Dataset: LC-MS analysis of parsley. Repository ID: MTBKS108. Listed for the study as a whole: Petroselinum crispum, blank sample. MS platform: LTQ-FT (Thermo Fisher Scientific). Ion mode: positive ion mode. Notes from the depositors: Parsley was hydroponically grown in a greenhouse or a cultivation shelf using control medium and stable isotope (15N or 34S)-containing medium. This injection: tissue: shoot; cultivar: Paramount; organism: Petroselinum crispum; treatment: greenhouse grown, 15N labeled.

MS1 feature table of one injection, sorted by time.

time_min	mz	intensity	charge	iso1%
11.75	690.7207	3.1e4	-	-
11.78	297.1288	6.2e4	-	-
11.78	442.0542	6.0e4	-	-
11.78	612.2375	4.6e4	-	-
11.78	297.1375	3.4e4	-	-
11.78	297.1253	2.7e4	-	-
11.82	650.0757	1.3e5	-	-
11.82	333.1332	1.2e5	-	-
11.82	480.4936	9.5e4	-	-
11.82	552.5728	8.2e4	-	-
11.82	409.3123	5.1e4	-	-
11.82	1227.8908	5.1e4	-	-
11.82	690.2841	5.0e4	-	-
11.82	502.3332	4.2e4	-	-
11.82	565.1413	3.8e4	-	-
11.82	539.5947	3.7e4	-	-
11.82	185.0697	3.5e4	-	-
11.82	369.1330	3.3e4	-	-
11.82	538.2054	2.9e4	-	-
11.82	425.0517	2.7e4	-	-
11.82	148.5678	2.7e4	-	-
11.82	334.8933	2.6e4	-	-
11.85	889.3834	1.1e5	-	-
11.85	552.5647	7.9e4	-	-
11.85	850.0835	7.8e4	-	-
11.85	148.5667	7.6e4	-	-
11.85	840.0313	6.9e4	-	-
11.85	815.3553	5.5e4	-	-
11.85	764.3173	5.1e4	-	-
11.85	519.2277	5.0e4	-	-
11.85	409.3074	4.9e4	-	-
11.85	838.3470	4.2e4	-	-
11.85	592.2611	4.2e4	-	-
11.85	593.2449	3.3e4	-	-
11.85	356.4976	2.9e4	-	-
11.89	526.2401	1.2e5	-	-
11.89	650.0614	1.2e5	-	-
11.89	613.9452	1.0e5	-	-
11.89	736.7291	8.1e4	-	-
11.89	442.0452	6.4e4	-	-
11.89	741.3221	6.1e4	2	61
11.89	297.1290	5.1e4	-	-
11.89	938.7375	4.4e4	-	-
11.89	815.2915	4.4e4	-	-
11.89	502.3239	4.0e4	-	-
11.89	381.0738	4.0e4	-	-
11.93	1105.1154	7.1e4	-	-
11.93	480.5068	6.3e4	-	-
11.93	650.1136	3.8e4	-	-
11.99	526.2597	1.2e5	-	-
11.99	581.6524	1.2e5	-	-
11.99	259.1063	1.1e5	1	20
11.99	650.0840	1.1e5	-	-
11.99	613.9692	9.0e4	-	-
11.99	736.7567	8.9e4	-	-
11.99	690.7089	7.7e4	-	-
11.99	480.4999	7.5e4	-	-
11.99	442.0613	5.9e4	-	-
11.99	850.0997	5.7e4	-	-
11.99	789.3819	5.0e4	-	-
11.99	1004.6601	4.8e4	-	-
11.99	409.3173	4.4e4	-	-
11.99	381.0883	4.2e4	-	-
11.99	920.9385	4.0e4	-	-
11.99	356.5021	3.7e4	-	-
11.99	502.3400	3.5e4	-	-
11.99	505.1652	3.5e4	-	-
11.99	463.1777	3.1e4	-	-
12.02	581.6593	1.1e5	-	-
12.02	334.8970	2.6e4	-	-
12.04	493.2016	9.7e4	-	-
12.04	149.0570	6.5e4	-	-
12.04	650.0973	5.8e4	-	-
12.08	149.0572	9.6e4	-	-
12.08	297.1073	8.7e4	-	-
12.08	505.1521	6.6e4	-	-
12.08	389.1412	5.8e4	-	-
12.08	419.1519	4.1e4	-	-
12.08	425.0604	2.8e4	-	-
12.11	494.1919	9.5e4	-	-
12.11	526.2625	7.9e4	-	-
12.11	581.6670	6.8e4	-	-
12.11	526.2725	6.3e4	-	-
12.11	543.1312	4.4e4	-	-
12.11	552.5860	3.4e4	-	-
12.11	409.3255	2.6e4	-	-
12.14	329.1204	6.1e4	-	-
12.14	442.0496	3.7e4	-	-
12.17	183.0856	6.0e4	-	-
12.17	325.1123	4.0e4	-	-
12.17	219.0265	3.2e4	-	-
12.17	343.1230	3.0e4	-	-
12.20	149.0700	5.5e4	-	-
12.23	383.0944	8.3e4	-	-
12.26	480.5006	5.3e4	-	-
12.26	311.1229	4.0e4	-	-
12.26	442.0611	3.7e4	-	-
12.26	381.0882	2.5e4	-	-
12.26	920.9389	2.3e4	-	-
12.33	581.6480	6.6e4	-	-
12.33	650.0736	6.3e4	-	-
12.33	521.1834	3.7e4	-	-
12.33	184.0889	3.7e4	-	-
12.33	363.1492	2.8e4	-	-
12.36	200.1128	5.8e4	-	-
12.36	613.9501	5.4e4	-	-
12.36	736.7336	4.5e4	-	-
12.36	850.0702	3.2e4	-	-
12.40	523.1994	7.1e4	-	-
12.40	1381.3460	5.5e4	-	-
12.40	526.2390	5.1e4	-	-
12.40	650.0514	4.5e4	-	-
12.40	480.4821	4.1e4	-	-
12.40	413.1051	3.9e4	-	-
12.40	552.5472	3.2e4	-	-
12.40	581.6182	2.7e4	-	-
12.40	1004.6357	2.6e4	-	-
12.40	411.0891	2.5e4	-	-
12.40	690.6806	2.5e4	-	-
12.40	442.0440	2.5e4	-	-
12.40	182.5824	2.3e4	-	-
12.43	727.2255	1.1e5	1	27
12.43	725.2101	6.9e4	1	37
12.43	706.2965	4.9e4	-	-
12.43	200.1122	3.9e4	-	-
12.43	789.3796	2.4e4	-	-
12.43	545.1477	2.4e4	-	-
12.46	242.1233	6.1e4	-	-
12.46	343.1228	4.7e4	-	-
12.46	360.1496	4.4e4	-	-
12.46	704.2810	2.6e4	-	-
12.49	887.2627	9.6e4	1	38
12.49	526.2453	6.3e4	-	-
12.49	650.0638	6.2e4	-	-
12.49	669.2444	5.9e4	1	21
12.49	866.3338	4.9e4	1	31
12.49	552.5588	4.8e4	-	-
12.49	864.3177	3.0e4	-	-
12.53	507.1915	1.2e5	-	-
12.53	219.0264	3.0e4	-	-
12.53	249.0364	2.5e4	-	-
12.56	1047.3001	9.2e4	1	38
12.56	649.2178	8.3e4	1	25
12.56	343.1231	7.3e4	-	-
12.56	487.1653	3.9e4	-	-
12.56	1026.3706	3.7e4	1	40
12.56	526.2278	2.7e4	-	-
12.59	505.1759	9.3e4	1	17
12.59	653.2385	2.5e4	-	-
12.63	885.2466	5.7e4	-	-
12.63	581.6666	4.7e4	-	-
12.63	650.0993	4.1e4	-	-
12.63	526.2705	3.9e4	-	-
12.63	690.7301	3.3e4	-	-
12.63	480.5086	2.6e4	-	-
12.66	657.2439	1.2e5	1	26
12.66	353.0840	1.0e5	-	-
12.66	685.2174	4.6e4	1	37
12.69	315.1283	7.2e4	1	11
12.69	659.2597	7.0e4	1	22
12.69	332.1548	4.1e4	-	-
12.69	857.2514	3.2e4	1	30
12.69	1381.3672	3.0e4	-	-
12.72	629.2490	3.5e4	1	26
12.72	1381.3982	2.8e4	-	-
12.72	736.7698	2.3e4	-	-
12.78	1191.4265	3.2e4	1	51
12.78	613.9653	2.8e4	-	-
12.84	351.0685	7.0e4	1	12
12.84	477.2069	2.4e4	-	-
12.88	475.1912	4.6e4	-	-
12.88	323.0737	4.6e4	-	-
12.88	330.1392	4.3e4	-	-
12.88	257.0911	3.5e4	-	-
12.88	667.2543	2.9e4	1	33
12.88	665.1893	2.7e4	-	-
12.88	302.1443	2.5e4	-	-
12.91	693.1837	4.9e4	1	33
12.91	285.1179	2.7e4	-	-
12.94	523.1659	2.7e4	-	-
12.94	447.1834	2.4e4	1	40
12.96	621.2259	1.2e5	1	25
12.96	295.1021	3.0e4	-	-
12.96	1066.3138	2.9e4	-	-
12.96	361.1469	2.7e4	-	-
12.96	480.4898	2.5e4	-	-
12.99	279.1100	1.3e5	1	10
12.99	383.0772	4.4e4	-	-
12.99	1047.3018	2.8e4	-	-
12.99	609.2234	2.5e4	-	-
13.03	162.5562	7.7e4	2	15
13.03	363.0682	7.4e4	-	-
13.03	581.6201	5.4e4	-	-
13.03	526.2298	5.0e4	-	-
13.03	286.0916	4.0e4	1	32
13.03	325.1059	3.8e4	-	-
13.03	480.4729	3.4e4	-	-
13.03	381.0741	2.9e4	-	-
13.03	552.5391	2.9e4	-	-
13.03	1028.3587	2.8e4	-	-
13.03	307.1021	2.8e4	-	-
13.03	381.0660	2.4e4	-	-
13.06	705.1849	8.9e4	-	-
13.06	687.1738	4.3e4	1	31
13.06	361.1338	4.1e4	-	-
13.06	143.5444	3.5e4	-	-
13.09	504.1922	7.4e4	1	23
13.09	581.6417	6.0e4	-	-
13.09	526.2493	5.6e4	-	-
13.09	613.9523	4.6e4	-	-
13.09	690.6919	3.9e4	-	-
13.09	736.7348	3.9e4	-	-
13.09	666.2452	3.7e4	-	-
13.09	1381.3368	3.7e4	-	-
13.09	286.0921	3.6e4	1	11
13.09	552.5592	3.6e4	-	-
13.09	506.1795	3.5e4	-	-
13.09	325.1170	2.9e4	-	-
13.09	829.2826	2.9e4	-	-
13.09	442.0496	2.6e4	-	-
13.09	1198.4117	2.6e4	2	105
13.09	850.0728	2.5e4	-	-
13.12	342.1394	1.1e5	1	10
13.12	162.5562	1.0e5	-	-
13.12	581.6319	6.1e4	-	-
13.12	526.2431	5.6e4	-	-
13.12	650.0622	5.3e4	-	-
13.12	108.3720	4.3e4	-	-
13.12	480.4857	3.9e4	-	-
13.12	162.5576	3.1e4	-	-
13.12	204.0867	2.9e4	-	-
13.12	1189.4063	2.8e4	1	44
13.12	384.1498	2.8e4	-	-
13.12	409.3038	2.6e4	-	-
13.12	417.1731	2.6e4	-	-
13.12	458.1868	2.5e4	-	-
13.15	388.1811	1.0e5	1	12
13.15	811.2709	6.1e4	1	36
13.15	526.2364	5.5e4	-	-
13.15	523.1868	4.7e4	1	25
13.15	480.4781	3.7e4	-	-
13.15	1369.4715	3.5e4	1	62
13.15	190.5393	2.9e4	-	-
13.15	649.2003	2.5e4	-	-
13.15	442.0421	2.4e4	-	-
13.15	409.2983	2.3e4	-	-
13.18	525.1216	8.2e4	-	-
13.18	1027.3552	6.2e4	-	-
13.18	847.2919	5.5e4	-	-
13.18	361.1470	4.9e4	-	-
13.18	613.9619	3.4e4	-	-
13.18	325.1177	3.1e4	-	-
13.18	180.0746	2.8e4	-	-
13.21	684.2553	7.6e4	1	27
13.21	1381.3690	3.3e4	-	-
13.21	867.2372	2.6e4	-	-
13.21	204.0859	2.5e4	-	-
13.24	552.5678	2.7e4	-	-
13.27	1386.4971	2.7e4	1	66
13.30	183.0863	8.5e4	-	-
13.30	491.1865	6.9e4	-	-
13.30	1407.4258	3.0e4	1	49
13.30	505.2021	2.8e4	-	-
13.34	1065.3104	8.3e4	1	39
13.34	581.6405	3.7e4	-	-
13.37	1044.3825	1.1e5	1	44
13.37	783.2156	3.0e4	1	27
13.40	263.0161	4.5e4	-	-
13.40	544.1352	4.0e4	-	-
13.40	738.1505	3.0e4	1	41
13.43	864.3182	5.8e4	1	25
13.43	885.2477	4.0e4	1	35
13.43	1227.3632	2.6e4	1	54
13.43	1206.4344	2.5e4	-	-
13.46	588.0976	3.0e4	-	-
13.49	242.0869	6.7e4	-	-
13.49	581.6597	5.0e4	-	-
13.49	736.7652	3.1e4	-	-
13.53	650.0854	4.3e4	-	-
13.53	526.2633	4.0e4	-	-
13.53	234.0963	3.8e4	-	-
13.53	613.9709	3.8e4	-	-
13.53	480.5025	2.7e4	-	-
13.53	552.5756	2.6e4	-	-
13.56	234.0972	6.8e4	-	-
13.56	630.1082	6.0e4	1	18
13.59	607.1711	3.9e4	1	23
13.59	231.0264	3.1e4	-	-
13.62	207.0491	3.6e4	-	-
13.62	1381.3910	3.0e4	-	-
13.62	581.6720	2.9e4	-	-
13.62	526.2776	2.6e4	-	-
13.62	225.0601	2.4e4	-	-
13.65	526.2686	4.5e4	-	-
13.65	207.0497	4.2e4	-	-
13.65	480.5070	3.5e4	-	-
13.65	690.7189	3.2e4	-	-
13.65	850.1078	2.5e4	-	-
13.69	650.0742	4.1e4	-	-
13.69	690.6994	3.2e4	-	-
13.69	359.0765	2.7e4	-	-
13.72	1105.1251	2.6e4	-	-
13.78	487.0690	5.2e4	-	-
13.78	270.1182	3.7e4	-	-
13.78	337.0888	2.7e4	-	-
13.81	207.0498	5.2e4	-	-
13.83	249.0368	6.5e4	-	-
13.83	581.1505	3.5e4	-	-
13.89	864.3185	6.3e4	1	30
13.89	256.0813	2.7e4	1	16
13.92	581.6295	7.5e4	-	-
13.92	329.1439	7.0e4	1	24
13.92	526.2380	6.7e4	-	-
13.92	459.1105	6.5e4	-	-
13.92	650.0620	5.4e4	-	-
13.92	613.9444	4.5e4	-	-
13.92	736.7257	4.4e4	-	-
13.92	1381.3178	4.4e4	-	-
13.92	234.0971	4.3e4	-	-
13.92	885.2465	4.0e4	1	25
13.92	552.5518	3.2e4	-	-
13.92	526.2286	3.1e4	-	-
13.92	346.1705	2.9e4	-	-
13.92	753.2043	2.9e4	-	-
13.92	343.1232	2.8e4	-	-
13.95	641.2493	1.1e5	-	-
13.95	622.2184	7.7e4	-	-
13.95	650.0490	7.0e4	-	-
13.95	613.9361	5.9e4	-	-
13.95	480.4790	4.8e4	-	-
13.95	552.5442	4.6e4	-	-
13.95	820.3279	4.3e4	-	-
13.95	442.0421	3.1e4	-	-
13.95	427.1707	3.0e4	-	-
13.95	361.1157	2.7e4	-	-
13.95	581.6206	2.7e4	-	-
13.95	417.1598	2.5e4	-	-
13.98	624.2339	1.1e5	-	-
13.98	621.1862	8.1e4	-	-
13.98	637.2180	7.6e4	-	-
13.98	645.1630	7.6e4	-	-
13.98	638.2134	5.9e4	-	-
13.98	356.1184	4.9e4	-	-
13.98	662.2132	4.0e4	-	-
13.98	659.1422	3.4e4	-	-
13.98	475.1647	2.9e4	-	-
13.98	284.0969	2.9e4	-	-
13.98	242.1224	2.5e4	-	-
13.98	137.0804	2.4e4	-	-
14.01	429.2092	1.3e5	-	-
14.01	353.0553	1.0e5	-	-
14.01	526.2576	9.3e4	-	-
14.01	1381.3718	8.5e4	-	-
14.01	581.6546	7.8e4	-	-
14.01	485.0985	7.5e4	-	-
14.01	341.1570	6.7e4	-	-
14.01	1105.1122	6.5e4	-	-
14.01	623.2514	6.4e4	1	32
14.01	480.4980	6.4e4	-	-
14.01	736.7536	5.8e4	-	-
14.01	311.1099	5.7e4	-	-
14.01	670.0978	5.3e4	-	-
14.01	344.1395	4.2e4	-	-
14.01	381.0848	4.1e4	-	-
14.01	409.3133	4.0e4	-	-
14.01	723.2670	3.9e4	-	-
14.01	789.3783	3.9e4	-	-
14.01	255.1568	3.8e4	-	-
14.01	1227.8970	3.6e4	-	-
14.01	358.1699	3.5e4	-	-
14.01	387.1624	3.2e4	-	-
14.01	208.6044	3.2e4	-	-
14.01	502.3381	2.9e4	-	-
14.01	299.1461	2.6e4	-	-
14.01	621.2233	2.6e4	-	-
14.03	739.2627	1.2e5	-	-
14.03	577.1456	1.2e5	-	-
14.03	917.2798	1.2e5	-	-
14.03	763.2622	1.1e5	-	-
14.03	295.1152	1.1e5	-	-
14.03	650.0754	9.6e4	-	-
14.03	931.2609	9.0e4	-	-
14.03	367.1726	8.4e4	-	-
14.03	575.1560	8.4e4	-	-
14.03	526.2676	8.1e4	-	-
14.03	531.1682	7.5e4	-	-
14.03	650.0925	7.3e4	-	-
14.03	690.7082	7.2e4	-	-
14.03	955.2612	6.8e4	-	-
14.03	385.1830	6.2e4	-	-
14.03	736.7667	6.1e4	-	-
14.03	339.0919	5.9e4	-	-
14.03	552.5722	5.9e4	-	-
14.03	690.7204	5.7e4	-	-
14.03	549.2516	5.6e4	-	-
14.03	547.1997	5.5e4	-	-
14.03	341.1206	5.4e4	-	-
14.03	480.5058	5.1e4	-	-
14.03	339.1413	5.0e4	-	-
14.03	399.1988	4.9e4	-	-
